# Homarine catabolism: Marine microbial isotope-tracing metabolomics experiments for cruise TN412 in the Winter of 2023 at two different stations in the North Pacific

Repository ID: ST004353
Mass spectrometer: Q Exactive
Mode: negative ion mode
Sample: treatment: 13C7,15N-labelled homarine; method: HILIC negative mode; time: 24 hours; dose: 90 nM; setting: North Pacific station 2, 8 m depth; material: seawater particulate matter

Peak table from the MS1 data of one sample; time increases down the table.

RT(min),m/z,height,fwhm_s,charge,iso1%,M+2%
11.53,162.030,6.8e4,46,-,-,-
11.53,197.083,5.0e4,29,-,-,-
11.53,253.085,4.8e4,18,-,-,-
11.56,83.032,4.9e4,32,-,-,-
11.58,61.017,4.0e5,4,-,-,-
11.60,76.987,5.5e5,14,-,-,-
11.60,107.024,5.5e5,35,-,-,-
11.60,86.024,4.3e5,57,-,-,-
11.60,67.029,3.2e5,56,-,-,-
11.60,94.004,1.5e5,16,-,-,-
11.60,117.020,1.5e5,4,-,-,-
11.60,138.030,1.5e5,26,-,-,-
11.60,79.956,1.1e5,12,-,-,-
11.60,135.019,8.2e4,47,-,-,-
11.61,111.055,5.1e5,32,-,-,-
11.61,108.019,4.8e5,47,-,-,-
11.61,76.003,2.5e5,20,-,-,-
11.61,113.035,2.1e5,10,-,-,-
11.61,88.039,2.0e5,10,-,-,-
11.61,79.029,1.6e5,54,-,-,-
11.61,100.039,1.6e5,55,-,-,-
11.61,84.008,1.5e5,23,-,-,-
11.61,115.014,1.2e5,9,-,-,-
11.61,72.008,8.9e4,36,-,-,-
11.61,139.062,7.2e4,20,-,-,-
11.61,100.998,5.9e4,28,-,-,-
11.61,237.124,5.9e4,18,-,-,-
11.61,182.057,5.6e4,7,-,-,-
11.61,130.027,5.4e4,12,-,-,-
11.61,126.019,5.1e4,36,-,-,-
11.61,121.003,4.9e4,6,-,-,-
11.63,171.006,3.9e5,11,-,-,-
11.63,197.022,1.3e5,7,-,-,-
11.63,256.096,1.1e5,10,-,-,-
11.63,61.036,9.6e4,11,-,-,-
11.63,78.958,7.1e4,10,-,-,-
11.63,113.023,5.1e4,33,-,-,-
11.63,217.030,5.1e4,7,-,-,-
11.63,282.111,4.6e4,13,-,-,-
11.64,318.096,2.9e5,10,-,-,-
11.64,215.033,1.1e5,7,-,-,-
11.64,217.073,5.3e4,56,-,-,-
11.64,192.988,4.9e4,6,-,-,-
11.64,267.100,4.8e4,11,-,-,-
11.64,244.084,4.7e4,13,-,-,-
11.66,80.964,4.5e5,39,-,-,-
11.66,146.071,3.4e5,37,-,-,-
11.66,89.013,3.4e5,65,-,-,-
11.66,135.055,2.3e5,58,-,-,-
11.66,208.934,1.9e5,9,-,-,-
11.66,169.051,1.2e5,49,-,-,-
11.66,117.020,1.2e5,5,-,-,-
11.66,95.060,1.1e5,56,-,-,-
11.66,180.077,8.0e4,52,-,-,-
11.66,224.094,7.0e4,57,-,-,-
11.66,152.082,6.0e4,36,-,-,-
11.66,96.032,6.0e4,49,-,-,-
11.66,188.082,5.3e4,26,-,-,-
11.66,144.019,4.9e4,16,-,-,-
11.67,150.937,5.9e4,14,-,-,-
11.67,190.062,5.3e4,28,-,-,-
11.69,173.957,1.1e5,9,-,-,-
11.69,96.984,8.7e4,13,-,-,-
11.69,166.957,6.1e4,28,-,-,-
11.69,168.041,5.7e4,9,-,-,-
11.71,71.013,4.1e5,10,-,-,-
11.71,96.976,3.5e5,19,-,-,-
11.71,194.905,2.2e5,21,-,-,-
11.71,134.960,1.8e5,17,-,-,-
11.71,210.931,6.9e4,9,-,-,-
11.71,155.946,5.6e4,11,-,-,-
11.71,232.924,5.6e4,12,-,-,-
11.72,95.979,5.5e5,15,-,-,-
11.72,154.947,4.7e5,10,-,-,-
11.72,283.265,1.1e5,27,-,-,-
11.72,61.004,1.1e5,12,-,-,-
11.72,80.000,7.6e4,39,-,-,-
11.72,174.954,6.4e4,9,-,-,-
11.72,206.068,5.6e4,15,-,-,-
11.74,135.067,1.6e5,58,-,-,-
11.74,139.050,1.3e5,59,-,-,-
11.74,122.967,1.2e5,49,-,-,-
11.74,78.966,1.1e5,11,-,-,-
11.74,77.968,9.7e4,15,-,-,-
11.74,214.081,8.5e4,40,-,-,-
11.74,153.030,7.1e4,31,-,-,-
11.75,155.045,5.4e4,26,-,-,-
11.77,321.050,7.1e4,9,-,-,-
11.77,82.048,5.5e4,39,-,-,-
11.77,141.066,5.5e4,7,-,-,-
11.78,141.030,5.5e4,21,-,-,-
11.78,178.036,5.4e4,11,-,-,-
11.85,61.017,2.0e5,25,-,-,-
11.85,124.014,6.6e4,20,-,-,-
11.85,206.952,6.2e4,18,-,-,-
11.85,168.077,5.4e4,10,-,-,-
11.85,148.070,5.2e4,12,-,-,-
11.85,182.056,4.6e4,12,-,-,-
11.86,211.037,1.5e5,11,-,-,-
11.86,223.074,7.0e4,20,-,-,-
